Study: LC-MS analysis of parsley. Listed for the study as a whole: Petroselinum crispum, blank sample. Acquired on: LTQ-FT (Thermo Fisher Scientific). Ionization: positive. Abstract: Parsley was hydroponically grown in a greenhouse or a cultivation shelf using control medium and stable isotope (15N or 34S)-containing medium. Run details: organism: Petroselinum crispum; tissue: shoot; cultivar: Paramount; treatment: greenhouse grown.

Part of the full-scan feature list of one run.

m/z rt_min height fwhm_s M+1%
473.2019 43.90 4.4e4 17 25
370.1861 43.93 7.0e4 13 14
474.3272 43.93 4.8e4 15 23
574.2498 43.93 3.3e4 16 -
451.2514 43.93 3.2e4 15 -
371.2059 43.96 3.4e4 9 -
322.1649 44.03 1.2e5 12 19
482.2598 44.03 4.2e4 19 28
433.1130 44.03 2.8e4 16 -
492.2077 44.06 8.7e4 14 27
475.2175 44.06 5.0e4 22 22
592.2237 44.09 5.4e4 12 23
501.2332 44.09 4.0e4 14 32
720.2497 44.09 3.6e4 12 -
586.2493 44.13 4.9e4 16 27
638.2293 44.16 8.5e4 16 30
399.1649 44.16 3.3e4 20 19
391.2841 44.16 2.9e4 42 -
581.5765 44.19 3.3e4 10 -
526.1907 44.19 3.0e4 12 -
503.1913 44.26 1.3e5 13 27
538.2283 44.26 5.2e4 15 30
473.1586 44.26 3.2e4 13 28
685.4007 44.26 2.9e4 21 37
339.1075 44.26 2.7e4 19 -
504.3016 44.29 4.5e4 13 31
526.1734 44.32 3.9e4 16 -
696.3863 44.35 2.9e4 11 83
585.2342 44.38 6.8e4 14 28
581.5593 44.38 4.1e4 16 -
509.2229 44.38 3.6e4 15 42
592.3362 44.38 3.5e4 13 21
529.2677 44.41 9.7e4 14 25
362.1095 44.41 5.6e4 20 18
699.2652 44.41 4.8e4 33 -
526.1660 44.41 3.8e4 15 -
435.1287 44.41 3.2e4 15 -
613.8558 44.41 2.8e4 11 -
569.2602 44.41 2.8e4 13 31
456.1800 44.44 5.8e4 13 27
581.5503 44.44 4.1e4 15 -
615.2810 44.47 1.1e5 15 22
622.3829 44.47 4.8e4 13 16
591.3591 44.47 3.5e4 13 -
613.8658 44.47 3.0e4 22 -
480.4189 44.47 2.8e4 19 -
736.6298 44.47 2.7e4 15 -
611.1608 44.50 9.2e4 17 26
666.3911 44.50 6.7e4 13 28
696.4383 44.50 6.2e4 13 26
423.1286 44.50 5.3e4 15 24
559.3147 44.50 4.7e4 15 -
539.3429 44.50 4.1e4 27 -
183.0861 44.50 3.4e4 33 -
748.2680 44.50 3.4e4 11 33
624.3622 44.50 2.9e4 13 -
348.2017 44.50 2.9e4 16 -
207.1016 44.53 6.0e4 13 12
790.3498 44.56 4.9e4 9 38
757.1978 44.56 3.4e4 15 31
667.1509 44.59 6.0e4 18 38
637.1404 44.59 3.2e4 15 -
581.5785 44.62 4.3e4 26 -
649.9969 44.62 3.9e4 28 -
480.4357 44.62 3.2e4 12 -
711.2873 44.65 5.0e4 18 37
649.9893 44.65 3.7e4 16 -
1381.1929 44.65 2.8e4 16 -
1065.2732 44.65 2.7e4 16 48
727.2084 44.68 1.1e5 16 42
371.2096 44.68 7.5e4 12 13
416.2675 44.68 5.1e4 12 20
481.2048 44.71 1.3e5 16 22
550.3257 44.71 3.3e4 12 -
388.2298 44.71 3.0e4 9 -
488.3068 44.74 5.6e4 18 20
465.2303 44.74 3.1e4 18 -
465.1030 44.74 3.1e4 20 -
581.5891 44.74 3.0e4 14 -
460.2847 44.74 3.0e4 14 -
697.1618 44.77 7.2e4 16 29
650.0070 44.77 3.2e4 10 -
497.1139 44.80 5.9e4 15 -
526.1915 44.80 3.9e4 28 -
611.2333 44.80 3.3e4 31 46
478.1558 44.83 9.2e4 19 20
677.1929 44.83 7.3e4 17 29
401.1807 44.83 5.6e4 20 21
633.2396 44.83 4.7e4 15 -
738.2072 44.86 5.5e4 19 51
581.5670 44.86 5.5e4 32 -
526.1800 44.86 5.5e4 31 -
183.0864 44.86 4.2e4 19 -
480.4251 44.86 3.9e4 33 -
613.8738 44.86 3.6e4 29 -
659.1825 44.86 3.4e4 17 -
495.2778 44.86 3.2e4 14 -
552.4873 44.86 2.9e4 17 -
518.3539 44.89 5.2e4 14 39
649.9836 44.89 4.6e4 29 -
690.6062 44.89 3.2e4 29 -
1104.9387 44.89 2.8e4 29 -
736.6491 44.89 2.7e4 43 -
458.1957 44.92 3.4e4 17 -
736.6375 44.92 3.4e4 29 -
1381.1523 44.92 3.0e4 29 -
482.2600 44.96 3.3e4 33 27
522.7560 44.96 2.9e4 15 59
465.2334 44.99 8.2e4 13 24
389.1807 44.99 4.8e4 13 -
649.9641 44.99 2.9e4 10 -
940.4767 44.99 2.8e4 13 34
482.2235 45.02 6.6e4 15 23
1026.5496 45.02 6.0e4 9 54
622.1982 45.02 5.0e4 19 -
543.1714 45.02 3.6e4 13 28
689.2288 45.02 3.0e4 11 30
581.5533 45.05 3.8e4 11 -
706.2562 45.05 3.6e4 13 -
526.1678 45.05 3.4e4 13 -
183.0859 45.05 3.1e4 61 -
699.3805 45.08 5.0e4 46 41
537.3272 45.08 3.0e4 13 27
585.3304 45.14 1.2e5 15 28
476.2128 45.14 9.3e4 15 19
573.2943 45.14 7.8e4 15 27
659.3079 45.14 6.0e4 11 24
629.2609 45.14 5.6e4 13 28
434.2021 45.17 7.8e4 15 23
648.2137 45.17 5.4e4 14 23
511.1448 45.17 3.3e4 16 -
752.2614 45.17 2.8e4 13 27
485.1291 45.21 3.2e4 12 -
506.2234 45.28 8.1e4 18 26
504.2078 45.28 2.7e4 14 22
271.0601 45.31 2.8e4 16 -
637.1402 45.34 5.9e4 16 26
701.3958 45.34 3.4e4 14 38
348.2017 45.37 7.6e4 18 15
430.2648 45.37 4.7e4 17 20
569.1868 45.37 4.7e4 14 22
695.1231 45.37 3.6e4 14 35
695.2930 45.37 2.8e4 32 62
520.2028 45.41 1.0e5 14 19
819.2244 45.41 4.8e4 22 24
444.1865 45.41 4.1e4 15 19
594.3519 45.41 3.0e4 12 -
427.1600 45.44 5.7e4 15 22
526.1715 45.47 4.4e4 12 -
613.8656 45.47 3.3e4 12 -
581.5541 45.50 4.2e4 12 -
882.3603 45.50 3.0e4 10 44
865.3347 45.53 7.2e4 13 48
649.9750 45.53 6.4e4 19 -
678.2247 45.53 2.9e4 13 -
862.2985 45.56 9.1e4 11 38
415.1600 45.56 8.8e4 19 21
611.1611 45.56 5.7e4 17 40
289.0915 45.56 4.9e4 5 -
183.0862 45.56 3.8e4 98 -
498.1175 45.56 3.2e4 17 -
473.2019 45.56 2.7e4 17 -
249.0606 45.59 8.0e4 20 -
661.1619 45.59 6.6e4 15 33
724.2302 45.59 6.3e4 20 43
479.1036 45.59 4.6e4 17 -
1381.1505 45.59 4.4e4 25 -
552.4808 45.59 3.8e4 19 -
441.9871 45.59 3.0e4 17 -
920.3405 45.59 2.9e4 17 -
409.2479 45.59 2.8e4 23 -
903.3146 45.61 1.1e5 13 45
573.1666 45.61 5.4e4 15 -
490.1801 45.61 4.9e4 21 -
290.0870 45.61 4.6e4 22 -
430.1271 45.61 3.7e4 22 -
493.1320 45.61 2.9e4 23 -
739.2668 45.64 7.6e4 13 46
581.5591 45.64 7.1e4 21 -
453.1920 45.64 5.6e4 17 -
480.4192 45.64 4.7e4 21 -
437.2178 45.64 4.1e4 17 -
249.0595 45.64 3.5e4 26 -
697.1395 45.64 3.1e4 13 -
525.2307 45.64 3.0e4 8 -
667.1314 45.64 2.8e4 13 -
356.4435 45.64 2.7e4 17 -
651.1562 45.66 1.2e5 11 26
460.2940 45.66 7.1e4 18 26
480.4389 45.66 5.3e4 17 -
849.9933 45.66 4.4e4 19 -
433.2602 45.66 4.2e4 17 -
349.1323 45.66 3.6e4 9 -
395.0974 45.66 3.5e4 20 -
803.2105 45.66 3.0e4 15 -
415.2360 45.69 1.3e5 13 19
555.2782 45.69 1.0e5 14 27
480.4290 45.69 6.0e4 10 -
736.6632 45.69 5.6e4 15 -
613.8873 45.69 5.3e4 21 -
690.6228 45.69 4.8e4 11 -
552.5036 45.69 4.4e4 12 -
565.1197 45.69 4.3e4 10 -
377.0869 45.69 4.0e4 20 -
504.2911 45.69 3.8e4 19 -
534.3230 45.69 3.6e4 16 -
535.1088 45.69 3.3e4 8 -
341.1384 45.69 3.2e4 13 -
845.0784 45.69 2.8e4 66 -
789.2794 45.69 2.7e4 9 -
271.0813 45.72 9.4e4 12 -
488.1665 45.72 9.1e4 19 -
526.1797 45.72 8.3e4 12 -
581.5684 45.72 7.9e4 12 -
631.2090 45.72 7.6e4 14 33
649.9864 45.72 7.3e4 19 -
614.7408 45.72 6.6e4 47 -
517.7180 45.72 6.4e4 70 -
1120.6134 45.72 5.3e4 47 -
1124.1152 45.72 5.1e4 47 -
612.6471 45.72 5.0e4 75 -
1127.6390 45.72 4.9e4 40 -
560.3222 45.72 4.9e4 46 -
509.1059 45.72 4.6e4 19 -
677.0227 45.72 4.3e4 51 -
552.4878 45.72 4.2e4 14 -
562.3802 45.72 4.1e4 19 -
1122.3617 45.72 3.9e4 34 -
441.9961 45.72 3.6e4 17 -
518.4639 45.72 3.5e4 42 -
613.6922 45.72 3.4e4 32 -
847.0684 45.72 3.3e4 47 -
1125.8738 45.72 3.3e4 32 -
361.0953 45.72 3.3e4 14 -
537.1454 45.72 3.2e4 15 -
966.1225 45.72 3.0e4 40 -
539.3046 45.72 3.0e4 15 -
502.2680 45.72 2.9e4 17 -
481.7789 45.72 2.9e4 44 -
483.7223 45.72 2.8e4 40 -
381.0321 45.72 2.8e4 27 -
964.8268 45.75 7.1e4 47 -
962.2463 45.75 6.9e4 44 -
967.4215 45.75 6.1e4 47 -
750.2053 45.75 6.0e4 56 -
519.2122 45.75 5.9e4 64 33
516.9740 45.75 5.8e4 64 -
629.3571 45.75 5.0e4 14 -
747.0898 45.75 4.7e4 70 -
748.6443 45.75 4.7e4 52 -
595.1875 45.75 4.5e4 12 -
561.1962 45.75 4.4e4 26 -
526.2100 45.75 3.3e4 9 -
525.2312 45.75 3.3e4 11 -
610.5673 45.75 3.0e4 47 -
577.1767 45.75 3.0e4 11 -
1353.3956 45.75 2.9e4 15 85
665.2827 45.78 1.1e5 13 31
617.3204 45.78 8.1e4 15 33
433.1132 45.78 7.7e4 7 -
649.9975 45.78 7.5e4 30 -
736.6502 45.78 5.4e4 17 -
690.6112 45.78 5.3e4 17 -
1381.1800 45.78 5.1e4 11 -
562.0731 45.78 4.6e4 64 -
481.1345 45.78 4.3e4 47 -
675.7507 45.78 4.0e4 68 -
846.0722 45.78 3.7e4 46 -
518.8378 45.78 3.6e4 49 35
849.9774 45.78 3.5e4 13 -
553.2863 45.78 3.1e4 16 -
471.1297 45.78 3.1e4 19 -
839.1648 45.78 3.0e4 47 -
789.2666 45.78 2.7e4 17 -
589.1925 45.81 1.1e5 23 28
581.5761 45.81 8.3e4 21 -
526.1870 45.81 7.4e4 21 -
696.4389 45.81 6.9e4 13 43
613.8791 45.81 5.4e4 14 -
480.4322 45.81 5.3e4 8 -
552.4957 45.81 4.5e4 19 -
920.8158 45.81 2.9e4 38 -
1004.5241 45.81 2.8e4 44 -
516.2082 45.84 5.7e4 21 32
581.5925 45.88 6.6e4 10 -
526.2035 45.88 6.2e4 13 -
613.8985 45.88 5.0e4 23 -
480.4468 45.88 4.2e4 17 -
552.5126 45.88 3.4e4 25 -
522.2918 45.91 4.3e4 15 -
434.1739 45.91 3.3e4 8 -
526.1950 45.94 6.9e4 34 -
581.5837 45.94 5.9e4 27 -
271.0602 45.94 4.3e4 17 -
1381.2000 45.97 3.8e4 17 -
569.1912 45.97 3.0e4 15 -
1129.1887 46.00 4.0e4 29 -
561.1761 46.00 3.4e4 16 -
450.1975 46.04 1.1e5 21 -
415.1602 46.04 6.4e4 17 -
650.0187 46.04 5.5e4 14 -
613.9044 46.04 4.3e4 24 -
690.6392 46.04 4.0e4 12 -
581.6051 46.07 5.8e4 10 -
526.2145 46.07 5.6e4 14 -
671.2557 46.07 4.6e4 24 40
650.0297 46.07 4.5e4 8 -
480.4577 46.07 3.8e4 12 -
613.9178 46.07 3.7e4 6 -
1130.1965 46.10 3.0e4 27 -
581.5514 46.20 4.6e4 11 -
482.2601 46.20 4.3e4 15 -
484.2757 46.20 2.9e4 13 -
484.2394 46.23 6.1e4 13 25
480.4408 46.23 3.8e4 11 -
475.2178 46.23 3.4e4 18 20
681.1669 46.23 3.2e4 18 -
552.5053 46.23 2.9e4 19 -
371.2066 46.26 7.7e4 13 20
474.2912 46.29 7.0e4 16 28
581.5920 46.29 4.8e4 7 -
725.1570 46.32 7.5e4 12 27
609.2184 46.32 3.7e4 17 35
360.1654 46.35 5.5e4 14 15
661.3465 46.35 4.8e4 12 41
183.0863 46.35 4.4e4 51 -
873.2097 46.35 4.2e4 16 49
506.2235 46.35 3.5e4 15 29
783.1996 46.37 6.6e4 17 37
611.2340 46.37 6.4e4 15 30
411.1288 46.40 6.0e4 17 22
803.2404 46.40 4.9e4 12 34
503.1917 46.40 3.4e4 15 34
628.2610 46.40 2.8e4 17 26
526.1784 46.46 7.4e4 10 -
581.5649 46.46 7.3e4 21 -
649.9819 46.46 6.2e4 26 -
613.8747 46.46 5.3e4 12 -
462.2337 46.46 5.2e4 12 16
480.4255 46.46 4.9e4 19 -
690.6056 46.46 4.4e4 30 -
736.6424 46.46 4.3e4 21 -
552.4872 46.46 3.9e4 7 -
874.2993 46.46 3.7e4 16 41
441.9920 46.46 3.0e4 12 -
1104.9506 46.46 3.0e4 27 -
599.3048 46.49 8.3e4 12 34
467.2856 46.49 5.8e4 16 27
736.6527 46.49 3.7e4 33 -
565.1271 46.49 3.0e4 23 -
476.2705 46.49 2.7e4 19 -
459.2624 46.52 8.6e4 15 -
1023.3002 46.52 6.8e4 15 55
581.5741 46.52 5.6e4 17 -
526.1876 46.52 5.4e4 17 -
1381.1825 46.52 4.1e4 29 -
480.4331 46.52 4.1e4 26 -
552.4969 46.52 3.5e4 29 -
1104.9649 46.52 3.2e4 19 -
849.9840 46.52 2.9e4 24 -
463.1239 46.55 6.4e4 15 26
504.3205 46.55 6.1e4 19 30
695.2939 46.55 5.3e4 25 45
481.2445 46.55 5.1e4 13 -
531.3016 46.55 4.8e4 15 33
596.1370 46.58 2.7e4 16 -
596.1535 46.61 6.1e4 17 -
526.1800 46.61 4.9e4 12 -
595.1300 46.61 3.6e4 19 -
849.9737 46.61 2.8e4 52 -
562.2135 46.68 8.0e4 16 26
1065.3105 46.68 5.1e4 24 52
545.1875 46.68 2.8e4 18 -
650.0025 46.72 3.5e4 8 -
425.0928 46.72 3.2e4 16 -
903.2212 46.72 2.8e4 16 63
307.1025 46.75 9.6e4 18 13
612.2503 46.75 6.1e4 16 25
589.1921 46.75 4.4e4 18 35
770.4570 46.81 6.6e4 14 45
813.2096 46.84 6.7e4 12 54
398.2175 46.84 5.1e4 16 23
845.4392 46.84 3.8e4 16 53
1261.3113 46.88 1.0e5 10 63
183.0864 46.88 4.1e4 28 -
508.2393 46.94 5.6e4 15 -
467.2856 46.94 3.9e4 12 20
690.6145 46.94 2.9e4 39 -
581.5790 47.01 4.4e4 15 -
526.1940 47.01 4.1e4 21 -
649.9996 47.01 4.0e4 17 -
613.8916 47.01 3.3e4 17 -
736.6654 47.01 2.7e4 15 -
1189.2562 47.04 9.0e4 19 55
526.1999 47.04 3.6e4 15 -
596.1855 47.04 2.9e4 19 -
480.4422 47.04 2.9e4 11 -
581.5854 47.09 4.2e4 15 -
518.3177 47.12 3.8e4 9 -
622.3838 47.16 6.6e4 13 24
